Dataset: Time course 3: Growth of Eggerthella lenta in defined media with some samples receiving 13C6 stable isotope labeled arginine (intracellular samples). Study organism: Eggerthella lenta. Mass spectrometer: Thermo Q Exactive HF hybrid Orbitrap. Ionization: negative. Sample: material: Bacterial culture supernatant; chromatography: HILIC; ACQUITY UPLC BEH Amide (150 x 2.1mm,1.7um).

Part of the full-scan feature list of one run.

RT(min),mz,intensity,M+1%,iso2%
6.63,160.834,9.7e4,-,-
6.63,162.831,8.4e4,-,-
6.64,72.943,8.6e4,-,-
6.65,70.946,1.2e5,-,-
6.65,133.067,9.3e4,-,-
6.65,220.938,8.8e4,-,-
6.65,132.924,2.0e5,-,-
6.65,146.046,1.7e5,-,-
6.65,98.025,1.7e5,-,-
6.65,158.863,1.6e5,-,-
6.65,174.077,1.4e5,-,-
6.65,218.941,1.4e5,-,-
6.65,215.877,1.4e5,-,-
6.65,176.039,1.3e5,-,-
6.65,129.056,1.3e5,-,-
6.65,194.906,1.1e5,-,-
6.65,202.929,9.4e4,-,-
6.65,159.861,8.5e4,-,-
6.65,118.900,5.6e4,-,-
6.65,132.030,5.4e4,-,-
6.65,197.828,5.1e4,-,-
6.66,199.856,2.3e5,-,-
6.66,156.067,1.0e5,-,-
6.66,142.973,8.0e4,-,-
6.66,197.791,7.5e4,-,-
6.66,131.035,6.7e4,-,-
6.66,177.903,5.5e4,-,-
6.66,214.880,5.4e4,-,-
6.67,133.067,1.2e5,-,-
6.69,177.837,1.6e5,-,-
6.69,234.851,1.3e5,-,-
6.69,129.019,1.2e5,-,-
6.69,198.594,7.4e4,-,-
6.69,119.035,6.8e4,-,-
6.69,195.042,6.2e4,-,-
6.69,193.070,4.9e4,-,-
6.69,172.098,4.8e4,-,-
6.70,199.794,2.1e5,-,-
6.70,170.848,2.1e5,-,-
6.70,73.030,1.4e5,-,-
6.70,257.746,1.1e5,-,-
6.70,255.750,9.9e4,-,-
6.70,155.831,9.5e4,-,-
6.70,223.840,6.3e4,-,-
6.71,221.030,1.1e5,-,-
6.71,156.847,4.7e4,-,-
6.72,132.946,9.8e4,-,-
6.72,88.004,8.5e4,-,-
6.72,165.056,7.1e4,-,-
6.72,140.986,6.5e4,-,-
6.72,287.811,5.3e4,-,-
6.72,259.896,5.0e4,-,-
6.72,133.051,3.6e4,-,-
6.73,265.851,2.2e5,-,-
6.73,197.822,1.7e5,-,-
6.73,315.833,1.5e5,-,-
6.73,178.834,1.3e5,-,-
6.73,161.903,1.1e5,-,-
6.73,99.009,9.2e4,-,-
6.73,169.834,7.3e4,-,-
6.73,91.020,5.6e4,-,-
6.73,131.054,5.2e4,-,-
6.73,196.895,4.7e4,-,-
6.73,178.051,4.3e4,-,-
6.73,202.803,1.2e5,-,-
6.73,138.881,1.1e5,-,-
6.73,118.927,8.9e4,-,-
6.73,195.794,8.0e4,-,-
6.73,159.845,7.0e4,-,-
6.74,166.836,2.3e5,20,50
6.74,183.835,9.6e4,-,-
6.74,108.902,8.7e4,-,-
6.74,140.879,7.0e4,-,-
6.74,119.054,6.8e4,-,-
6.74,184.007,6.8e4,-,-
6.74,166.895,6.6e4,-,-
6.74,96.922,6.2e4,-,-
6.74,128.038,5.4e4,-,-
6.76,89.025,2.1e5,-,-
6.76,181.838,2.0e5,-,-
6.76,194.906,1.7e5,-,-
6.76,165.844,1.6e5,-,-
6.76,114.934,1.5e5,-,-
6.76,208.837,1.3e5,-,-
6.76,206.840,9.3e4,-,-
6.76,129.867,8.9e4,-,-
6.78,279.013,2.0e5,-,-
6.78,164.898,1.9e5,-,-
6.78,225.897,1.6e5,-,-
6.78,174.926,1.1e5,-,-
6.78,171.932,4.6e4,-,-
6.79,117.919,2.2e5,-,-
6.79,102.932,2.0e5,-,-
6.79,303.008,1.8e5,-,-
6.79,132.924,1.2e5,-,-
6.79,445.129,1.1e5,-,-
6.79,259.018,1.1e5,-,-
6.79,68.996,8.8e4,-,-
6.79,165.023,4.7e4,-,-
6.79,121.030,3.4e4,-,-
